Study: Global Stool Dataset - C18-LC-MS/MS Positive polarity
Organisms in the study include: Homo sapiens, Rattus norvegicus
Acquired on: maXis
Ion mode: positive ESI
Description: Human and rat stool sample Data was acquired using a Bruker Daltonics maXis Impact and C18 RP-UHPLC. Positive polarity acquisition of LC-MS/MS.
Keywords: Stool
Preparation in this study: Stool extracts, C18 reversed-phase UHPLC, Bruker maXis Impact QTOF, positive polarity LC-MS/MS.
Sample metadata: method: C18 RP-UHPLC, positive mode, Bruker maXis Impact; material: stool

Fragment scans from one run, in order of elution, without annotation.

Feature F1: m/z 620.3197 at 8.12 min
269.9391 , 10 | 289.9428 , 10 | 290.9278 , 10 | 329.9565 , 11 | 331.9497 , 21 | 351.9561 , 10 | 393.9696 , 23 | 395.9662 , 19 |
413.9753 , 28 | 415.9730 , 17 | 416.9610 , 10 | 455.9865 , 34 | 457.9821 , 11 | 475.9930 , 24 | 477.9900 , 56 | 540.0042 , 100 |
541.0054 , 18 | 558.0156 , 42

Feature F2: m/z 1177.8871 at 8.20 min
339.2679 , 4 | 357.2800 , 100 | 358.2830 , 27 | 359.2851 , 4 | 375.2899 , 11 | 376.2933 , 3

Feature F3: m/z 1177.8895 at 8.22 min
339.2693 , 3 | 357.2805 , 100 | 358.2831 , 24 | 359.2852 , 3 | 375.2900 , 11 | 376.2947 , 3

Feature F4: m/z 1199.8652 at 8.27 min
136.0807 , 2 | 304.2209 , 2 | 357.2776 , 6 | 413.1733 , 2 | 415.2827 , 100 | 416.2850 , 30 | 417.2906 , 4 | 433.2939 , 21 |
434.3000 , 6 | 613.2488 , 2 | 757.2935 , 2 | 807.5847 , 4 | 808.5831 , 3 | 984.6453 , 2

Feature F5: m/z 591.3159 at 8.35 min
117.0586 , 17 | 121.0995 , 15 | 161.1300 , 16 | 180.1022 , 23 | 202.1118 , 16 | 293.2029 , 15 | 340.9192 , 16 | 343.1646 , 100 |
344.1666 , 40 | 345.1808 , 15 | 353.2316 , 15 | 357.2766 , 18 | 428.6546 , 15 | 464.2106 , 21 | 467.2327 , 16 | 527.0135 , 15 |
589.3780 , 17 | 591.3104 , 20

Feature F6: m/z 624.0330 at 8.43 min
331.9491 , 2 | 393.9710 , 4 | 413.9753 , 2 | 415.9698 , 3 | 455.9859 , 3 | 475.9921 , 4 | 477.9888 , 7 | 540.0040 , 12 |
558.0139 , 7 | 622.0283 , 100 | 624.0346 , 3

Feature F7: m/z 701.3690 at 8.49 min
166.0518 , 4 | 179.1138 , 4 | 265.1312 , 4 | 305.1045 , 4 | 339.2510 , 4 | 343.1670 , 7 | 359.6711 , 5 | 362.2595 , 4 |
365.1068 , 8 | 428.0988 , 4 | 455.1938 , 5 | 456.0126 , 4 | 539.3215 , 14 | 540.3383 , 5 | 565.2609 , 4 | 667.2836 , 4 |
680.2128 , 4 | 701.3701 , 100

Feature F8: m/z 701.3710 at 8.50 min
140.0671 , 4 | 184.9791 , 4 | 298.6739 , 4 | 343.1684 , 10 | 357.1800 , 8 | 359.1685 , 11 | 359.2454 , 4 | 360.1879 , 4 |
393.2590 , 6 | 404.2737 , 5 | 405.2094 , 4 | 482.1596 , 4 | 538.5153 , 5 | 539.3178 , 17 | 540.3197 , 6 | 541.3240 , 5 |
644.1690 , 4 | 701.3714 , 100

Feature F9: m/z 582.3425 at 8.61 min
128.0501 , 12 | 133.1029 , 14 | 146.0598 , 100 | 147.0633 , 13 | 162.0537 , 33 | 165.0925 , 13 | 174.0542 , 70 | 192.0664 , 75 |
193.0657 , 12 | 245.1502 , 11 | 267.0506 , 9 | 337.2527 , 14 | 355.2626 , 51 | 356.2646 , 12 | 424.1514 , 9 | 557.2852 , 15 |
558.2817 , 10 | 567.3063 , 9

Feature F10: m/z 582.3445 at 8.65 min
142.9393 , 11 | 145.1054 , 10 | 146.0596 , 100 | 147.0623 , 15 | 174.0528 , 46 | 192.0650 , 64 | 193.0675 , 8 | 199.1513 , 8 |
227.1407 , 7 | 245.1527 , 12 | 253.0772 , 6 | 254.2007 , 7 | 319.2394 , 8 | 337.2705 , 13 | 355.2621 , 43 | 356.2667 , 17 |
557.2806 , 14 | 558.2779 , 11

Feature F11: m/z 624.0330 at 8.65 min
393.9692 , 2 | 413.9756 , 3 | 415.9734 , 3 | 455.9866 , 3 | 475.9938 , 4 | 477.9885 , 7 | 540.0046 , 14 | 541.0099 , 2 |
558.0125 , 6 | 622.0289 , 100 | 624.0345 , 3

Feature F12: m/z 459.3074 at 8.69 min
109.0600 , 11 | 119.0887 , 12 | 120.0495 , 10 | 137.1302 , 12 | 149.0860 , 10 | 154.1795 , 10 | 165.0952 , 10 | 166.0807 , 11 |
176.0016 , 10 | 184.9763 , 10 | 188.0138 , 11 | 192.0665 , 10 | 252.9304 , 11 | 254.9799 , 11 | 267.0961 , 11 | 267.1611 , 10 |
285.2474 , 15 | 459.3063 , 100

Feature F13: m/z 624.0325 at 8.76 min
142.9401 , 2 | 289.9426 , 3 | 331.9503 , 3 | 393.9702 , 2 | 413.9780 , 2 | 415.9722 , 5 | 455.9836 , 5 | 475.9901 , 4 |
477.9882 , 6 | 540.0060 , 15 | 541.0102 , 2 | 558.0140 , 9 | 622.0287 , 100 | 624.0333 , 3

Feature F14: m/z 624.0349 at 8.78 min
289.9462 , 2 | 331.9550 , 2 | 351.9601 , 3 | 393.9709 , 3 | 413.9754 , 3 | 415.9763 , 2 | 455.9868 , 3 | 475.9914 , 4 |
477.9895 , 5 | 540.0053 , 17 | 558.0167 , 4 | 622.0292 , 100 | 624.0304 , 2

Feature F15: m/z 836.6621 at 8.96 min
183.1265 , 10 | 184.0795 , 10 | 215.1770 , 10 | 262.0912 , 10 | 312.1444 , 11 | 411.0886 , 10 | 413.1142 , 10 | 459.1893 , 10 |
487.2010 , 12 | 521.6926 , 11 | 533.1367 , 10 | 567.3000 , 12 | 595.8727 , 14 | 615.5529 , 11 | 631.1705 , 11 | 643.4747 , 10 |
723.3077 , 12 | 836.6619 , 100

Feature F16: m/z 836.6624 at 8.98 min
155.0817 , 6 | 173.0841 , 6 | 258.1223 , 6 | 283.0975 , 7 | 297.2259 , 6 | 305.1010 , 6 | 399.1065 , 6 | 407.1723 , 6 |
525.2487 , 6 | 545.2290 , 6 | 582.8552 , 13 | 583.8548 , 7 | 658.7053 , 7 | 666.5954 , 6 | 693.2874 , 6 | 711.9547 , 6 |
764.1163 , 7 | 836.6626 , 100

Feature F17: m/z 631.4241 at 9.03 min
109.0268 , 8 | 123.1135 , 8 | 170.1364 , 8 | 225.0807 , 12 | 244.0984 , 8 | 283.2411 , 8 | 318.1890 , 10 | 319.2178 , 14 |
335.1219 , 8 | 335.1890 , 100 | 336.1923 , 17 | 347.2680 , 9 | 353.1997 , 70 | 354.2024 , 14 | 357.1887 , 10 | 376.1599 , 8 |
512.7323 , 8 | 565.2559 , 8

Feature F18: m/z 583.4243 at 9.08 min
146.0585 , 52 | 147.0623 , 10 | 173.1257 , 9 | 190.0472 , 10 | 208.0553 , 10 | 221.0920 , 7 | 293.1792 , 30 | 294.1792 , 12 |
311.1877 , 100 | 312.1939 , 16 | 315.1883 , 6 | 329.1977 , 55 | 330.2005 , 21 | 347.2094 , 47 | 348.2103 , 15 | 349.2152 , 9 |
357.2823 , 10 | 583.4203 , 32

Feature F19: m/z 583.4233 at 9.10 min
146.0591 , 100 | 148.1142 , 12 | 179.0604 , 15 | 190.0470 , 38 | 208.0641 , 17 | 244.1157 , 14 | 293.1732 , 22 | 311.1890 , 85 |
312.1907 , 31 | 315.1784 , 14 | 329.2007 , 92 | 330.2000 , 18 | 337.9960 , 12 | 347.2092 , 32 | 357.2781 , 12 | 405.1647 , 12 |
417.7604 , 12 | 583.4178 , 28

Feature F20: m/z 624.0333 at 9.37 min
289.9429 , 2 | 351.9601 , 2 | 393.9709 , 4 | 413.9772 , 3 | 415.9708 , 3 | 455.9862 , 5 | 475.9909 , 5 | 477.9889 , 4 |
540.0073 , 17 | 541.0071 , 2 | 558.0150 , 4 | 622.0295 , 100 | 624.0329 , 4

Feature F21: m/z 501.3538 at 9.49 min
137.1373 , 12 | 163.0685 , 12 | 179.0580 , 13 | 184.0829 , 12 | 197.0963 , 14 | 230.9021 , 12 | 234.8789 , 13 | 245.2448 , 12 |
255.1832 , 12 | 261.1538 , 20 | 297.0856 , 12 | 310.0618 , 12 | 311.9196 , 14 | 343.2720 , 12 | 389.2330 , 13 | 414.4889 , 12 |
441.2231 , 13 | 501.3533 , 100

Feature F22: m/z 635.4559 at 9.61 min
225.0787 , 6 | 243.0882 , 8 | 261.1001 , 9 | 319.1950 , 9 | 335.2180 , 2 | 337.2050 , 74 | 338.2072 , 12 | 339.2026 , 5 |
341.2028 , 3 | 353.1787 , 3 | 355.2156 , 100 | 356.2202 , 34 | 357.2179 , 4 | 373.2257 , 8 | 375.2329 , 2 | 635.4539 , 6

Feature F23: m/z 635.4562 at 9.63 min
225.0802 , 4 | 243.0906 , 9 | 261.0991 , 10 | 299.1311 , 2 | 319.1933 , 17 | 320.1961 , 3 | 335.1580 , 2 | 335.2177 , 2 |
337.2045 , 70 | 338.2076 , 14 | 339.2011 , 3 | 355.2151 , 100 | 356.2188 , 31 | 357.2203 , 2 | 373.2277 , 6 | 374.2267 , 3 |
635.4531 , 7

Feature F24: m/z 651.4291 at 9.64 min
167.0368 , 3 | 259.0616 , 5 | 321.2405 , 2 | 333.1681 , 7 | 334.1685 , 3 | 335.1660 , 98 | 336.1702 , 19 | 337.1686 , 5 |
351.1807 , 9 | 352.1774 , 5 | 353.1781 , 100 | 354.1795 , 23 | 355.1788 , 16 | 356.1831 , 3 | 357.1739 , 3 | 371.1867 , 4

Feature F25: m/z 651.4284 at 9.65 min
241.0534 , 3 | 321.2369 , 3 | 331.1388 , 3 | 333.1655 , 5 | 334.1714 , 4 | 335.1664 , 66 | 336.1698 , 11 | 337.1725 , 4 |
351.1816 , 10 | 352.1847 , 4 | 353.1767 , 100 | 354.1799 , 21 | 355.1773 , 16 | 356.1813 , 3 | 371.1870 , 3

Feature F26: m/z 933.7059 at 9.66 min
337.2049 , 63 | 338.2070 , 13 | 339.2056 , 2 | 355.2161 , 99 | 356.2187 , 21 | 357.2213 , 5 | 373.2269 , 6 | 374.2307 , 3 |
635.2871 , 2 | 635.4561 , 100 | 636.4587 , 35 | 637.4623 , 10

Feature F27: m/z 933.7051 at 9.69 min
335.1332 , 10 | 336.1390 , 3 | 337.2040 , 61 | 338.2079 , 14 | 347.1353 , 3 | 355.2153 , 97 | 356.2179 , 19 | 357.2194 , 4 |
373.2271 , 12 | 374.2270 , 4 | 630.2905 , 3 | 635.2830 , 10 | 635.4550 , 100 | 636.2849 , 4 | 636.4593 , 41 | 637.4616 , 15 |
648.2814 , 3 | 651.2733 , 4

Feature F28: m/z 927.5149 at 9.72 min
337.2064 , 4 | 343.2167 , 6 | 347.1233 , 4 | 355.2122 , 4 | 365.1444 , 4 | 377.1324 , 4 | 506.1931 , 4 | 627.4330 , 4 |
629.2639 , 47 | 629.4034 , 5 | 630.2643 , 20 | 630.3441 , 4 | 631.2708 , 6 | 631.4334 , 5 | 635.4443 , 4 | 647.2753 , 100 |
648.2758 , 44 | 649.2812 , 11

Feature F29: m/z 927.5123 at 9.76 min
329.1098 , 4 | 343.2205 , 5 | 345.1074 , 6 | 346.1136 , 3 | 357.1136 , 3 | 363.1206 , 6 | 504.1794 , 4 | 506.2020 , 4 |
613.2978 , 4 | 627.2513 , 3 | 627.2990 , 3 | 629.2651 , 46 | 630.2668 , 16 | 631.2693 , 4 | 647.2750 , 100 | 648.2769 , 19 |
649.2789 , 12 | 651.2574 , 3

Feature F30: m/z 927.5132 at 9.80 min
135.1173 , 6 | 207.8546 , 8 | 313.1565 , 7 | 345.1108 , 7 | 346.0913 , 10 | 357.1159 , 6 | 478.2783 , 6 | 594.6647 , 7 |
629.2637 , 70 | 629.4048 , 8 | 630.2667 , 17 | 631.2697 , 11 | 631.4195 , 8 | 647.2737 , 100 | 648.2794 , 24 | 648.3898 , 8 |
649.2767 , 21 | 687.3650 , 8

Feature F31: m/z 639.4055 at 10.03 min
149.0207 , 7 | 165.0851 , 7 | 167.1074 , 8 | 189.1605 , 7 | 192.9244 , 8 | 239.1540 , 7 | 254.0035 , 7 | 301.1452 , 10 |
352.1529 , 7 | 355.2744 , 7 | 355.6717 , 7 | 386.1217 , 7 | 400.1002 , 7 | 468.1821 , 7 | 479.2891 , 8 | 601.1735 , 7 |
605.3575 , 7 | 639.4056 , 100

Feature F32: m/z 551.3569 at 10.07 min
107.1154 , 7 | 129.0502 , 6 | 130.0844 , 7 | 140.0647 , 7 | 148.9550 , 8 | 155.0656 , 7 | 158.9648 , 7 | 247.1691 , 7 |
273.0906 , 7 | 277.2182 , 10 | 283.1209 , 6 | 301.1385 , 17 | 329.3694 , 7 | 352.1078 , 7 | 396.2208 , 7 | 425.2084 , 7 |
465.2413 , 9 | 551.3552 , 100

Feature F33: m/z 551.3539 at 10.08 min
112.0634 , 6 | 115.0351 , 6 | 119.0845 , 8 | 194.0440 , 6 | 199.1134 , 6 | 205.1410 , 6 | 217.9265 , 6 | 233.2154 , 6 |
240.9586 , 7 | 269.1239 , 6 | 276.1639 , 8 | 301.1400 , 9 | 322.8687 , 7 | 331.1648 , 11 | 404.6534 , 7 | 421.1670 , 6 |
465.2510 , 6 | 551.3536 , 100

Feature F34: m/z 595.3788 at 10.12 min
109.0954 , 24 | 149.0254 , 16 | 180.1033 , 15 | 183.0350 , 14 | 225.1571 , 14 | 243.1512 , 15 | 255.0626 , 13 | 264.1321 , 13 |
301.1421 , 44 | 302.1422 , 14 | 319.2225 , 63 | 352.1788 , 14 | 359.2078 , 14 | 434.0046 , 15 | 467.2318 , 18 | 470.0805 , 16 |
556.8147 , 14 | 595.3798 , 100

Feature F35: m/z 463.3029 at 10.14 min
55.0214 , 10 | 91.0524 , 8 | 151.1488 , 8 | 155.0099 , 9 | 159.1176 , 9 | 199.0919 , 13 | 215.0339 , 9 | 225.0854 , 8 |
254.9510 , 9 | 299.1377 , 10 | 333.1934 , 10 | 335.1679 , 9 | 337.1527 , 19 | 341.2492 , 8 | 349.9179 , 8 | 360.2443 , 8 |
363.2309 , 8 | 463.3017 , 100

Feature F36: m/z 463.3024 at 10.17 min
142.0598 , 12 | 183.0359 , 17 | 191.0321 , 12 | 195.1171 , 12 | 198.0629 , 12 | 212.8766 , 13 | 244.1160 , 11 | 270.1128 , 12 |
317.1828 , 13 | 323.2188 , 13 | 339.2657 , 14 | 346.2207 , 11 | 360.8747 , 13 | 380.7966 , 12 | 381.2622 , 12 | 382.1437 , 12 |
400.1714 , 12 | 463.3014 , 100

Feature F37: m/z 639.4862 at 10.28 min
313.2140 , 5 | 319.1649 , 6 | 319.2243 , 4 | 321.2084 , 30 | 322.2100 , 6 | 337.1455 , 4 | 339.2185 , 77 | 340.2236 , 17 |
343.2230 , 5 | 355.1938 , 7 | 357.1687 , 4 | 357.2298 , 100 | 358.2343 , 25 | 359.2374 , 5 | 361.2357 , 5 | 375.2419 , 30 |
376.2444 , 14 | 639.4869 , 23

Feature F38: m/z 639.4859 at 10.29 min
165.0917 , 6 | 321.2084 , 37 | 322.2100 , 9 | 336.1498 , 7 | 337.1797 , 6 | 337.2043 , 9 | 339.2203 , 100 | 340.2259 , 26 |
341.2159 , 13 | 346.2755 , 12 | 355.2068 , 10 | 357.2307 , 91 | 358.2339 , 28 | 358.2837 , 7 | 373.2262 , 8 | 375.2407 , 39 |
376.2472 , 8 | 639.4855 , 33

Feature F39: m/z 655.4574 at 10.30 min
271.0779 , 7 | 301.1317 , 4 | 332.2384 , 4 | 333.1670 , 4 | 335.1774 , 9 | 337.1827 , 67 | 338.1841 , 27 | 346.2727 , 4 |
353.1942 , 17 | 354.1872 , 5 | 355.1917 , 100 | 356.1974 , 21 | 357.2078 , 6 | 373.1936 , 4 | 374.2083 , 4 | 415.1931 , 6 |
653.3873 , 6 | 655.4545 , 6

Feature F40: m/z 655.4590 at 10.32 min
271.0789 , 7 | 285.0920 , 7 | 299.1098 , 10 | 301.1391 , 7 | 335.1671 , 17 | 337.1799 , 78 | 338.1815 , 16 | 340.1864 , 10 |
353.1767 , 7 | 354.1882 , 8 | 355.1926 , 100 | 355.2372 , 8 | 356.1952 , 27 | 357.1931 , 9 | 371.1912 , 19 | 373.2000 , 15 |
375.2097 , 7 | 655.4556 , 8

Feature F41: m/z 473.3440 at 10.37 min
111.0830 , 7 | 132.0413 , 6 | 184.0854 , 7 | 192.9658 , 10 | 193.0346 , 6 | 229.0784 , 6 | 253.0730 , 7 | 278.3221 , 7 |
288.2851 , 7 | 297.1679 , 9 | 304.1264 , 8 | 340.2166 , 11 | 346.2469 , 7 | 355.2197 , 8 | 357.2314 , 9 | 383.4080 , 7 |
429.2598 , 7 | 473.3449 , 100

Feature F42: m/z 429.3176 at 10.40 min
107.0949 , 5 | 121.0995 , 5 | 137.0303 , 6 | 144.0496 , 6 | 151.1147 , 5 | 165.0920 , 11 | 174.9853 , 5 | 183.0055 , 5 |
291.0999 , 5 | 321.2422 , 6 | 336.1865 , 6 | 337.1840 , 14 | 339.2184 , 9 | 355.1872 , 13 | 358.2253 , 6 | 369.0658 , 5 |
427.1743 , 6 | 429.3189 , 100

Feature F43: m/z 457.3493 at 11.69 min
120.0801 , 10 | 149.1324 , 10 | 150.0706 , 10 | 168.0222 , 13 | 215.0253 , 13 | 226.1095 , 10 | 231.1346 , 10 | 283.3082 , 12 |
301.1415 , 11 | 336.2082 , 13 | 337.1838 , 17 | 339.2122 , 13 | 340.2274 , 14 | 341.2237 , 20 | 355.1955 , 10 | 399.2137 , 12 |
439.3211 , 11 | 457.3497 , 100

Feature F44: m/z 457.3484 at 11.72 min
151.9833 , 9 | 153.1249 , 11 | 158.9598 , 9 | 170.0690 , 10 | 201.0477 , 10 | 204.8592 , 9 | 242.0737 , 11 | 256.0030 , 10 |
267.1124 , 10 | 274.1460 , 11 | 327.2249 , 14 | 337.1820 , 19 | 347.2052 , 12 | 354.1996 , 10 | 355.2026 , 14 | 375.1660 , 10 |
377.2441 , 10 | 457.3470 , 100

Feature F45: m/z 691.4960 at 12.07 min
98.9871 , 12 | 128.9486 , 11 | 161.1350 , 9 | 164.9281 , 10 | 223.8793 , 12 | 289.1326 , 9 | 376.2487 , 9 | 377.2712 , 9 |
389.2446 , 9 | 410.1861 , 9 | 440.9016 , 13 | 443.2210 , 9 | 486.7577 , 10 | 578.1024 , 9 | 598.6851 , 14 | 607.0699 , 11 |
661.3915 , 12 | 691.4968 , 100

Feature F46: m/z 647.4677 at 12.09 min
128.9531 , 8 | 162.9100 , 10 | 282.1351 , 8 | 319.0832 , 9 | 333.2298 , 8 | 338.2743 , 8 | 349.2454 , 15 | 351.2543 , 10 |
365.1600 , 9 | 416.8799 , 8 | 419.2412 , 10 | 440.0339 , 8 | 472.0132 , 9 | 528.3191 , 9 | 549.2932 , 10 | 562.8629 , 10 |
645.5737 , 8 | 647.4701 , 100

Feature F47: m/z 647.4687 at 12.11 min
193.0733 , 7 | 277.9969 , 10 | 289.2881 , 7 | 321.2384 , 14 | 323.1973 , 7 | 325.2069 , 7 | 343.9977 , 7 | 357.2325 , 9 |
381.9533 , 8 | 382.1554 , 8 | 427.1534 , 7 | 451.3090 , 8 | 478.3000 , 8 | 520.5215 , 7 | 577.1182 , 8 | 642.1035 , 10 |
645.4354 , 8 | 647.4688 , 100

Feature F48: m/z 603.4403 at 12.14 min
180.8978 , 13 | 184.8870 , 14 | 215.1301 , 12 | 217.1435 , 13 | 244.1004 , 12 | 257.2256 , 14 | 293.1379 , 16 | 316.7686 , 14 |
321.1172 , 15 | 321.2490 , 15 | 327.2371 , 19 | 332.2506 , 16 | 347.2458 , 13 | 359.1413 , 14 | 391.3020 , 14 | 437.2110 , 14 |
486.3890 , 15 | 603.4412 , 100

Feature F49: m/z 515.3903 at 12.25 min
134.0609 , 9 | 144.0517 , 11 | 144.0731 , 9 | 164.9187 , 10 | 178.0525 , 9 | 188.0326 , 9 | 196.0576 , 10 | 238.0741 , 17 |
243.2003 , 8 | 301.1329 , 9 | 305.2255 , 9 | 343.1866 , 9 | 345.2330 , 10 | 351.2386 , 9 | 373.1545 , 9 | 430.1693 , 11 |
445.2354 , 9 | 515.3886 , 100

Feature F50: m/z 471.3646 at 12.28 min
134.0932 , 9 | 156.0211 , 10 | 171.0345 , 9 | 191.0237 , 9 | 201.0221 , 10 | 202.8723 , 9 | 227.0547 , 13 | 257.1234 , 9 |
260.8340 , 9 | 289.1492 , 9 | 300.7554 , 9 | 335.1953 , 10 | 339.1848 , 10 | 353.0069 , 12 | 357.1949 , 9 | 378.2172 , 9 |
385.2504 , 10 | 471.3648 , 100

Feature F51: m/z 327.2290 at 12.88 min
95.0843 , 9 | 109.0996 , 7 | 120.0758 , 8 | 142.9995 , 8 | 161.1351 , 6 | 166.1570 , 14 | 172.1232 , 6 | 174.1004 , 9 |
177.1667 , 6 | 192.8775 , 7 | 199.8828 , 7 | 202.8691 , 8 | 228.8967 , 10 | 230.8646 , 7 | 231.8940 , 7 | 235.9045 , 7 |
325.1791 , 7 | 327.2281 , 100

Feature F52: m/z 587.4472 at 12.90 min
123.1225 , 14 | 132.9863 , 10 | 180.1028 , 13 | 234.1545 , 10 | 239.9971 , 13 | 240.1264 , 13 | 267.0900 , 11 | 281.1446 , 11 |
289.1768 , 12 | 290.0631 , 10 | 299.3201 , 15 | 301.1492 , 19 | 311.2637 , 13 | 320.3168 , 12 | 343.1594 , 15 | 361.1508 , 13 |
488.9225 , 11 | 587.4445 , 100

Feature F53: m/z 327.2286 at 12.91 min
63.0092 , 6 | 117.0930 , 9 | 118.9671 , 7 | 149.1347 , 6 | 187.0150 , 8 | 192.8664 , 6 | 215.8854 , 12 | 220.8654 , 9 |
221.8675 , 6 | 227.0072 , 6 | 229.0105 , 6 | 233.8686 , 6 | 233.8979 , 7 | 253.1899 , 7 | 285.1898 , 8 | 307.0347 , 7 |
325.2112 , 8 | 327.2283 , 100

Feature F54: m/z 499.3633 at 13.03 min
158.9674 , 25 | 173.1312 , 22 | 173.9771 , 23 | 184.8925 , 22 | 188.9527 , 22 | 191.0157 , 23 | 197.2386 , 22 | 257.2545 , 22 |
282.9371 , 25 | 287.1252 , 22 | 289.9953 , 21 | 295.0574 , 22 | 337.0179 , 23 | 365.9677 , 26 | 377.0590 , 22 | 403.2392 , 22 |
407.1524 , 25 | 499.3560 , 100

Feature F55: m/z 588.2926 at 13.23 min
273.1241 , 3 | 273.1609 , 3 | 285.1278 , 2 | 286.1310 , 2 | 288.1455 , 24 | 289.1514 , 5 | 299.1389 , 13 | 300.1443 , 4 |
301.1533 , 100 | 302.1557 , 22 | 343.1609 , 2 | 464.2176 , 2 | 515.2681 , 3 | 586.2831 , 2 | 588.2914 , 3

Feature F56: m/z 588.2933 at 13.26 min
273.1251 , 2 | 273.1590 , 3 | 288.1465 , 24 | 289.1489 , 6 | 299.1385 , 7 | 300.1445 , 4 | 301.1541 , 100 | 302.1575 , 19 |
303.1595 , 2 | 464.2186 , 2 | 588.2925 , 4

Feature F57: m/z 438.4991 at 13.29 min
92.0547 , 9 | 124.9621 , 9 | 129.0389 , 9 | 140.0684 , 15 | 150.0779 , 9 | 160.9861 , 9 | 165.0212 , 9 | 206.1272 , 10 |
213.0188 , 9 | 213.2364 , 10 | 233.0272 , 9 | 243.0860 , 10 | 270.3138 , 11 | 271.3210 , 10 | 360.0067 , 11 | 365.2530 , 9 |
436.3601 , 10 | 438.5005 , 100

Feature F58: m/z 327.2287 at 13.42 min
95.0830 , 7 | 110.1046 , 7 | 121.0972 , 10 | 179.1085 , 7 | 192.8717 , 9 | 202.8641 , 7 | 209.9345 , 7 | 215.8909 , 11 |
220.8671 , 8 | 231.7364 , 7 | 232.8857 , 9 | 233.9008 , 7 | 235.8882 , 12 | 256.2648 , 10 | 284.2960 , 10 | 325.2110 , 11 |
325.3221 , 7 | 327.2282 , 100

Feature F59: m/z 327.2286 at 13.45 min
57.9250 , 4 | 95.1024 , 5 | 115.9622 , 7 | 116.9703 , 6 | 149.1322 , 6 | 153.1321 , 5 | 173.1559 , 5 | 176.8545 , 4 |
207.1216 , 5 | 230.8831 , 5 | 233.0758 , 5 | 235.8944 , 6 | 250.9744 , 4 | 285.2769 , 7 | 310.0548 , 5 | 325.2140 , 10 |
325.3298 , 6 | 327.2289 , 100

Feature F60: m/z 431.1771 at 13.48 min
108.0494 , 5 | 147.0664 , 6 | 164.9853 , 5 | 172.9952 , 6 | 175.9806 , 6 | 211.2066 , 5 | 231.0833 , 5 | 237.0681 , 6 |
251.0457 , 7 | 254.9355 , 5 | 283.1677 , 6 | 382.9602 , 5 | 393.2967 , 8 | 394.9439 , 5 | 410.3552 , 6 | 415.1479 , 15 |
416.1494 , 14 | 431.1772 , 100
